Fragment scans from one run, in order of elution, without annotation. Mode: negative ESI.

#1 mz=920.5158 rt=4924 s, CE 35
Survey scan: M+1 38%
391.4385 [22]
508.3917 [43]
664.9925 [30]
674.6268 [26]
677.6714 [25]
724.4194 [23]
733.4273 [24]
753.1420 [33]
771.3649 [100]
779.9526 [23]
820.9392 [25]
824.5563 [32]
826.5854 [42]
859.5812 [23]
860.5173 [68]
862.1420 [24]
874.3124 [37]
878.4152 [23]
888.3213 [38]
898.6220 [29]
902.4253 [45]
903.0649 [36]

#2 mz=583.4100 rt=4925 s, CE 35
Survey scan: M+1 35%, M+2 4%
271.3069 [17]
285.2846 [25]
358.3762 [4]
396.2349 [4]
413.1760 [47]
427.2469 [100]
452.3007 [3]
466.3251 [5]
468.2975 [6]
481.1616 [6]
489.3447 [4]
520.6183 [3]
536.7295 [6]
537.3835 [13]
539.5103 [12]
540.4179 [7]
545.1462 [4]
546.9743 [7]
552.2937 [7]
554.4944 [4]
564.4514 [8]
565.5999 [26]

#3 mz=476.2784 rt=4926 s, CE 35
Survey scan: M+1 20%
196.0577 [2]
279.2539 [100]

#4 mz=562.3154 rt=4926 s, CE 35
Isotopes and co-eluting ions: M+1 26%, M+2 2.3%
167.0802 [2]
271.2563 [3]
273.1375 [9]
291.1163 [24]
333.0991 [76]
382.3478 [8]
502.3735 [73]
503.4313 [37]
527.3895 [26]
545.4318 [100]

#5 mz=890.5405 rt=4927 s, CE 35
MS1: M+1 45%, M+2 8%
293.3089 [28]
419.3293 [18]
431.3864 [8]
449.1888 [7]
531.3233 [6]
561.3954 [5]
632.1635 [7]
669.3896 [10]
719.8285 [6]
738.6601 [9]
741.5338 [100]
742.4764 [7]
780.8819 [6]
794.5385 [6]
796.7754 [15]
812.6873 [13]
826.6009 [20]
830.4760 [63]
831.5522 [18]
844.2971 [23]
846.5346 [15]
872.7101 [24]

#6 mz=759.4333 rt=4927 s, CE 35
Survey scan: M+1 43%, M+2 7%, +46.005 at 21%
363.0273 [4]
437.3015 [3]
443.0110 [4]
457.6840 [5]
463.3038 [3]
477.1013 [3]
535.5088 [5]
583.5528 [31]
615.5713 [5]
630.8199 [5]
633.5802 [7]
653.4326 [4]
659.5479 [100]
675.4858 [3]
679.4750 [8]
715.2487 [25]
716.0284 [4]
717.5048 [14]
723.0323 [5]
736.9953 [6]
741.3471 [22]
742.0103 [9]

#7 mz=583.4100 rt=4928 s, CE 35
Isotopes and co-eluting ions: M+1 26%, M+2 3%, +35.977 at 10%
271.3103 [18]
279.2686 [5]
285.2877 [29]
353.2165 [6]
396.2882 [13]
413.2589 [37]
413.9202 [3]
427.2127 [100]
509.4772 [4]
521.0239 [7]
523.3459 [3]
524.1068 [6]
537.3599 [7]
538.5743 [22]
539.3838 [15]
547.2036 [8]
548.3640 [4]
553.4061 [4]
564.6948 [9]
565.4763 [14]
566.6091 [14]
567.6188 [5]

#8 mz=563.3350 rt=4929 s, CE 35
273.1570 [11]
291.1548 [27]
333.1954 [71]
382.3599 [5]
502.3514 [56]
503.4735 [21]
527.4058 [20]
545.4258 [100]

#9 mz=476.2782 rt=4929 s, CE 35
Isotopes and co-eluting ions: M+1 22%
279.2741 [100]

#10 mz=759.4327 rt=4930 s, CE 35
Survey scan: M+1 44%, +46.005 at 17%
295.2856 [5]
375.2781 [4]
433.2970 [4]
437.2745 [7]
464.9597 [8]
466.0240 [7]
483.4827 [11]
551.6124 [10]
563.4863 [9]
583.5811 [35]
623.6875 [11]
625.6549 [6]
645.7444 [6]
659.5437 [100]
683.5332 [5]
685.3853 [7]
699.5391 [10]
701.7086 [7]
715.1413 [10]
721.4319 [6]
741.5283 [33]
744.1393 [8]

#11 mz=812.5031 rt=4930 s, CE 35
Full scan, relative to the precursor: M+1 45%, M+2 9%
339.2327 [8]
452.3961 [6]
453.4468 [4]
494.2831 [3]
495.3788 [6]
513.4200 [3]
661.4406 [2]
679.6327 [4]
696.5622 [38]
697.6226 [100]
750.6631 [3]
768.1331 [3]
768.8411 [2]
794.0145 [8]
794.6595 [31]

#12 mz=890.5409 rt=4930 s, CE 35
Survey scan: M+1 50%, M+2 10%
295.2037 [19]
323.2881 [12]
449.3940 [15]
564.4362 [7]
592.4765 [7]
593.5248 [11]
741.4735 [55]
744.4377 [8]
756.5288 [7]
759.5829 [7]
786.0083 [10]
794.6365 [17]
812.4396 [20]
818.0778 [13]
826.4793 [73]
830.5400 [100]
844.3583 [52]
845.6425 [19]
846.6596 [19]
871.7872 [12]
872.7344 [11]
873.4534 [10]

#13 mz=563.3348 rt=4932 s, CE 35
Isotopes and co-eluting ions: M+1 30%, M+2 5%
271.2224 [2]
273.0902 [16]
291.1954 [28]
333.1394 [87]
382.3757 [7]
502.3526 [28]
503.4377 [11]
526.8347 [2]
527.4397 [20]
545.3307 [100]

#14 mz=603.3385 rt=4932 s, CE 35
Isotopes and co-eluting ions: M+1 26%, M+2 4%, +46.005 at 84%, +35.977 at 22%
279.2615 [32]
323.1553 [22]
341.1467 [100]
584.1711 [2]

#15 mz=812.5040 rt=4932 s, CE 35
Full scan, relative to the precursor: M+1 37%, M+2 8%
339.3061 [7]
452.3069 [6]
453.3505 [4]
495.3524 [5]
513.4698 [3]
679.3656 [6]
696.5195 [31]
697.5569 [100]
768.5612 [3]
794.5225 [35]

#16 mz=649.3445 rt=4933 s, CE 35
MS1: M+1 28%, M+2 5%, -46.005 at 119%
341.2689 [6]
390.3129 [2]
457.4709 [3]
603.2678 [100]
605.4695 [2]
619.0701 [3]
630.5936 [2]
631.3557 [4]

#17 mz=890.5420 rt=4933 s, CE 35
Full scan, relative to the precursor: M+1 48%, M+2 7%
293.3135 [7]
307.1433 [8]
429.4496 [6]
430.8730 [13]
445.2618 [7]
449.0658 [10]
518.4493 [9]
712.6423 [6]
724.4655 [6]
727.1459 [10]
741.5229 [68]
743.1445 [6]
758.8810 [9]
794.3781 [11]
812.5587 [10]
826.5396 [32]
829.5361 [8]
830.4731 [100]
843.1275 [6]
844.0949 [22]
846.2117 [9]
872.5356 [24]

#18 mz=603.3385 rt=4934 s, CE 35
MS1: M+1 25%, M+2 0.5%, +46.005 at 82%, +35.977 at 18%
179.0481 [3]
279.2517 [33]
293.3013 [4]
321.2192 [4]
323.1863 [26]
341.1462 [100]

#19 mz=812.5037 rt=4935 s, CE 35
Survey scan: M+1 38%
339.2048 [10]
452.4090 [9]
453.3072 [4]
495.3358 [5]
512.3926 [2]
661.4701 [3]
678.9156 [2]
679.7205 [5]
696.5069 [29]
697.5019 [100]
768.4857 [2]
776.4289 [3]
794.4704 [38]

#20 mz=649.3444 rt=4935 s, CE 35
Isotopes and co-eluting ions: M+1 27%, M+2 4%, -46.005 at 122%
341.2445 [5]
520.4302 [2]
585.6028 [3]
603.2194 [100]
631.4517 [3]

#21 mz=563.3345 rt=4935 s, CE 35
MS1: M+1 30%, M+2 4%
273.1177 [11]
274.1986 [2]
291.1699 [19]
292.2107 [4]
333.1945 [68]
334.2065 [11]
382.4352 [6]
503.4866 [9]
504.4136 [23]
527.3438 [16]
528.4194 [6]
545.3669 [100]
546.3928 [27]

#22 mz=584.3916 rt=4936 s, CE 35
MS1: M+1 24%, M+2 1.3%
171.8664 [2]
180.0902 [4]
208.0870 [6]
223.2797 [4]
241.1785 [8]
243.2487 [3]
336.1226 [4]
353.6682 [3]
354.3934 [56]
396.2740 [100]
413.4158 [3]
414.4092 [18]
427.2748 [4]
452.4697 [6]
524.3385 [3]
537.5255 [3]
539.5616 [2]
540.6168 [5]
547.8466 [2]
548.4752 [29]
554.6047 [26]
566.4161 [54]

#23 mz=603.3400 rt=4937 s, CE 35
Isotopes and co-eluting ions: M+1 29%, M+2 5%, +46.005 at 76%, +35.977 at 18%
279.3221 [32]
293.3032 [2]
323.1691 [22]
341.1475 [100]

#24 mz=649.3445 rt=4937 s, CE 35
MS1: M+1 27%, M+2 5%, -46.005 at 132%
341.2013 [5]
603.2640 [100]
605.6071 [2]
630.4346 [2]

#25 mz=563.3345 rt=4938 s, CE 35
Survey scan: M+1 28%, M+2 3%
273.1146 [12]
274.2725 [2]
291.1577 [19]
292.2780 [3]
333.1558 [66]
334.1811 [12]
382.3146 [7]
503.4777 [8]
504.4073 [22]
527.3799 [14]
528.3420 [7]
545.3643 [100]
546.3290 [25]

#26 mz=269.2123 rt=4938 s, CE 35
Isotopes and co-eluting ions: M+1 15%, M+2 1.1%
80.8759 [2]
82.9288 [10]
84.9396 [5]
96.9667 [3]
153.1200 [3]
179.0734 [5]
181.0119 [10]
195.1404 [6]
197.1653 [7]
209.1807 [3]
223.1966 [100]
225.2256 [8]
249.0563 [12]
251.2089 [87]

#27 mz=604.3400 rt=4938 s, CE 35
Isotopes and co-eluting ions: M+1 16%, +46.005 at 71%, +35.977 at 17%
279.2559 [33]
280.3405 [8]
321.1886 [3]
323.1379 [30]
324.2149 [4]
341.1562 [100]
342.2162 [15]

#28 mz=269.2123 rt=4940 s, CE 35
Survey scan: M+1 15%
82.9285 [4]
84.9384 [2]
179.0541 [10]
181.1960 [7]
195.1328 [7]
197.2249 [9]
223.2088 [100]
233.2329 [3]
249.1788 [7]
251.2679 [77]
269.2163 [4]

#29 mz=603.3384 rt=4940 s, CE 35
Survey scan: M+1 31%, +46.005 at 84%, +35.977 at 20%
279.2652 [38]
293.3614 [3]
321.1565 [3]
323.1154 [36]
324.2235 [2]
341.1736 [100]
342.2537 [10]

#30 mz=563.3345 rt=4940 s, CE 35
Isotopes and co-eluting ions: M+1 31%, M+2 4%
271.2870 [3]
273.1212 [10]
291.1035 [21]
292.1578 [3]
333.1505 [67]
334.2422 [13]
382.3202 [7]
503.3743 [7]
504.3826 [25]
527.3221 [18]
528.3290 [7]
545.3425 [100]
546.3871 [27]

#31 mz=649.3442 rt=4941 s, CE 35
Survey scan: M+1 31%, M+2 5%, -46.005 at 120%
341.0804 [3]
515.0359 [2]
604.1612 [100]
606.4117 [3]
631.2898 [2]

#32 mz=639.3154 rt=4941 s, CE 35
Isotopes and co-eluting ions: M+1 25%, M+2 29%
227.2366 [2]
279.3333 [24]
311.3500 [3]
312.2298 [4]
315.2885 [4]
323.1805 [22]
327.3830 [13]
329.0968 [3]
341.1876 [100]
476.3982 [4]
477.5724 [15]
567.1221 [2]
577.7055 [2]
593.5508 [5]
594.5672 [8]
595.5663 [6]
596.6750 [4]
603.2161 [74]
617.1976 [5]
620.6766 [8]
621.4382 [13]

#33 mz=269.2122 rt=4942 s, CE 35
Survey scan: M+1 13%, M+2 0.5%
82.8977 [7]
84.9580 [4]
97.0598 [3]
179.1799 [10]
195.2071 [8]
197.2310 [5]
233.2509 [4]
249.1770 [7]
251.2664 [100]

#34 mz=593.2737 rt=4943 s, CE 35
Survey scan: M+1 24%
223.0672 [6]
241.0062 [44]
277.2537 [100]
315.0658 [54]
333.2706 [3]
413.2372 [61]
431.2584 [2]
547.0970 [2]
548.4666 [2]
574.8516 [3]

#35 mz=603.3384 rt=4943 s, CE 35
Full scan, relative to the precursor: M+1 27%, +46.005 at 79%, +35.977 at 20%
178.9066 [2]
279.2522 [39]
280.3481 [7]
323.1165 [27]
324.1443 [3]
341.1497 [100]
342.2230 [9]

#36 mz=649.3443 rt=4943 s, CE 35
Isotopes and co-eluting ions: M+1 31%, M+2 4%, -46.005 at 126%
604.1678 [100]
606.3877 [4]
632.1883 [6]

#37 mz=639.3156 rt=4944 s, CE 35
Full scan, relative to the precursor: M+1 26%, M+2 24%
279.3386 [16]
280.2381 [4]
312.2375 [4]
323.1697 [25]
327.3461 [8]
341.1817 [100]
345.3495 [3]
387.2316 [3]
409.3868 [2]
469.3789 [3]
476.2412 [16]
477.2277 [17]
491.7325 [3]
509.4210 [3]
523.4630 [3]
566.6002 [3]
593.2745 [10]
594.4125 [12]
595.6166 [13]
601.5908 [5]
603.3359 [71]
621.5506 [9]

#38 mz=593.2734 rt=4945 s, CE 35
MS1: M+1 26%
223.1177 [3]
241.0526 [36]
277.3081 [100]
315.1223 [42]
333.2285 [3]
413.3038 [49]
574.2853 [2]

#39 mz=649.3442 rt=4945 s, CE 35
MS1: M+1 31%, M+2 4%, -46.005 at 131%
296.1790 [2]
341.1636 [4]
342.1014 [6]
437.9444 [3]
491.5691 [2]
541.9379 [3]
550.0725 [5]
591.5607 [2]
603.6765 [11]
604.3602 [100]
606.4180 [10]
612.9529 [2]
614.1804 [4]
632.3456 [9]

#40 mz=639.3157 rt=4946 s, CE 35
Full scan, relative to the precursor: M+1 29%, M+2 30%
227.1144 [3]
268.2895 [2]
279.2336 [20]
299.1158 [3]
323.1431 [17]
327.3760 [6]
341.2444 [92]
409.2678 [2]
437.4601 [2]
476.6923 [10]
477.5053 [18]
507.3289 [3]
524.6240 [3]
563.6658 [2]
593.4379 [3]
594.5681 [14]
595.6104 [14]
603.2689 [100]
621.5032 [13]
630.9188 [5]

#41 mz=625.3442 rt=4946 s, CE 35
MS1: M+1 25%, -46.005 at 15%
255.3166 [2]
323.1250 [7]
341.2295 [40]
579.1915 [100]
580.0989 [3]
581.3175 [2]
607.1704 [3]

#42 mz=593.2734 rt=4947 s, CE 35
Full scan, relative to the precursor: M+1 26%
223.0194 [6]
233.0587 [2]
240.9963 [42]
242.0079 [4]
277.2336 [100]
278.2770 [23]
315.0905 [49]
316.1301 [4]
333.0311 [3]
413.2414 [58]
414.2444 [13]

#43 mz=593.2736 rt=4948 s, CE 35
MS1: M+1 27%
223.0836 [4]
241.0588 [40]
277.3156 [100]
315.1592 [49]
333.1807 [2]
413.2264 [50]
431.3270 [2]

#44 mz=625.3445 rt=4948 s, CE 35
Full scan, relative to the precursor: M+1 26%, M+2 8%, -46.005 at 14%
255.2228 [3]
323.2464 [6]
341.1564 [45]
579.1785 [100]
581.4368 [4]
607.2906 [5]

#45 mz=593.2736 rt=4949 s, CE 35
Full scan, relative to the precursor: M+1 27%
223.0694 [6]
241.0740 [39]
242.0138 [2]
277.2478 [100]
278.3137 [16]
315.1426 [52]
316.1629 [6]
333.0913 [2]
413.2357 [50]
414.3603 [9]

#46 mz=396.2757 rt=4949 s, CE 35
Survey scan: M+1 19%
334.2670 [5]
352.3610 [100]

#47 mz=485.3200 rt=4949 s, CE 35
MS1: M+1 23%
152.9958 [6]
223.1794 [21]
227.1132 [4]
241.2222 [26]
243.1893 [6]
257.2715 [100]
269.2010 [11]
283.1203 [83]
354.3272 [9]
368.3950 [3]
393.1175 [2]
441.4270 [19]
448.1504 [2]
449.4213 [24]
450.3235 [2]
455.5409 [6]
466.7824 [23]
467.5033 [82]

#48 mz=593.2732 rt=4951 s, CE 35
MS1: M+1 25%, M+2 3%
223.0688 [5]
241.0914 [41]
242.0319 [3]
277.2534 [100]
278.2302 [19]
315.1104 [48]
316.1626 [5]
333.1328 [2]
413.2160 [55]
414.3245 [13]

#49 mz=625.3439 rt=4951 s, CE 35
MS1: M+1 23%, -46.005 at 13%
323.0804 [7]
341.1340 [63]
579.1807 [100]
580.1841 [2]
582.0303 [3]

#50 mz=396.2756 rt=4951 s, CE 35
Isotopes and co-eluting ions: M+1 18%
308.3516 [3]
334.3994 [7]
352.3100 [100]

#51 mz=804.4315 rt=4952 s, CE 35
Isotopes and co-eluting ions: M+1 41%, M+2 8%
250.2247 [14]
277.2065 [19]
309.2305 [17]
442.4439 [15]
491.3196 [13]
550.5934 [17]
613.3670 [22]
642.3807 [17]
655.4357 [13]
663.4987 [36]
670.5049 [24]
675.4042 [25]
695.7630 [25]
736.6837 [14]
740.4036 [100]
741.4016 [47]
743.4847 [40]
744.1498 [19]
758.4796 [50]
760.5190 [46]
785.5278 [57]
786.3702 [57]

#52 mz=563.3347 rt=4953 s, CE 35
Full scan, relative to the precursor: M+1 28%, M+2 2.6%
271.2997 [3]
273.0687 [15]
291.1591 [25]
333.1326 [79]
382.3254 [6]
502.3358 [27]
503.3435 [13]
527.4559 [19]
545.4047 [100]

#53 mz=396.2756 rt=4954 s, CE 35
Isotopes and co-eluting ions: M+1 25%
308.4263 [3]
334.3748 [7]
352.2903 [100]

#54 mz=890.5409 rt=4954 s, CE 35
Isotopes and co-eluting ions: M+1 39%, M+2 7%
293.1553 [43]
295.1984 [19]
682.8044 [13]
723.6155 [10]
724.6322 [10]
737.6324 [9]
740.7895 [18]
741.5672 [89]
772.8286 [14]
784.6003 [28]
792.4792 [11]
802.6699 [9]
812.6181 [23]
826.4735 [71]
830.0361 [87]
830.6869 [100]
831.4122 [16]
844.3305 [32]
845.6908 [14]
848.4590 [11]
860.5545 [15]
872.3355 [41]

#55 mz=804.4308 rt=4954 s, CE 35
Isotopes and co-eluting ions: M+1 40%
293.1405 [12]
295.3651 [20]
462.3848 [13]
504.4221 [12]
584.7894 [9]
587.1674 [8]
629.5911 [9]
655.5296 [8]
681.6815 [11]
714.8785 [11]
722.4658 [14]
736.4955 [14]
738.2844 [13]
740.4636 [100]
741.3641 [20]
743.6015 [11]
744.7244 [21]
759.7377 [9]
785.5012 [12]
786.5035 [32]
789.6223 [14]
794.8594 [12]

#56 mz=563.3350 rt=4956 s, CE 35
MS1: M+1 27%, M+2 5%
271.2771 [3]
273.1453 [14]
291.2120 [28]
333.2158 [62]
382.4362 [7]
502.3257 [35]
503.3832 [13]
527.4401 [20]
545.3953 [100]

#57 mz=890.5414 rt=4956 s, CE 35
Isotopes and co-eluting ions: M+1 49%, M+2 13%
293.2909 [32]
323.2892 [8]
378.2900 [5]
518.3931 [6]
552.6444 [5]
593.2514 [5]
726.5974 [6]
741.4799 [67]
743.5190 [6]
759.4129 [5]
767.5692 [7]
794.6263 [15]
802.6682 [7]
810.3504 [11]
812.1616 [23]
812.7692 [7]
826.4691 [36]
830.4825 [100]
831.3829 [8]
844.3297 [31]
846.8918 [11]
872.5585 [11]

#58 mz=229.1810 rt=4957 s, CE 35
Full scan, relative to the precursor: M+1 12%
93.0140 [3]
116.0307 [15]
130.0693 [48]
167.0638 [3]
183.1678 [15]
185.1867 [100]
192.8551 [2]
211.1433 [17]

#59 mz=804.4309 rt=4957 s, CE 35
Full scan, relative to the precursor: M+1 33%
293.3338 [13]
345.2488 [11]
378.2451 [10]
419.4352 [11]
538.2957 [13]
574.3036 [13]
585.8661 [10]
640.3738 [14]
664.4310 [12]
681.3628 [22]
736.5408 [18]
740.3775 [100]
743.9273 [18]
754.1368 [10]
758.5411 [21]
759.6391 [46]
760.6212 [58]
768.5131 [12]
773.4143 [14]
774.9071 [18]
785.3398 [33]
786.5195 [53]

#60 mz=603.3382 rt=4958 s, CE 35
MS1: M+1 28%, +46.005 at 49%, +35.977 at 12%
178.9466 [2]
279.3441 [37]
321.3010 [4]
323.1833 [29]
341.1625 [100]

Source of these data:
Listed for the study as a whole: food metagenome, blank sample
Acquired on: LTQ-FT (Thermo Fisher Scientific)
Sample: organism: food metagenome; food: Natto
Project: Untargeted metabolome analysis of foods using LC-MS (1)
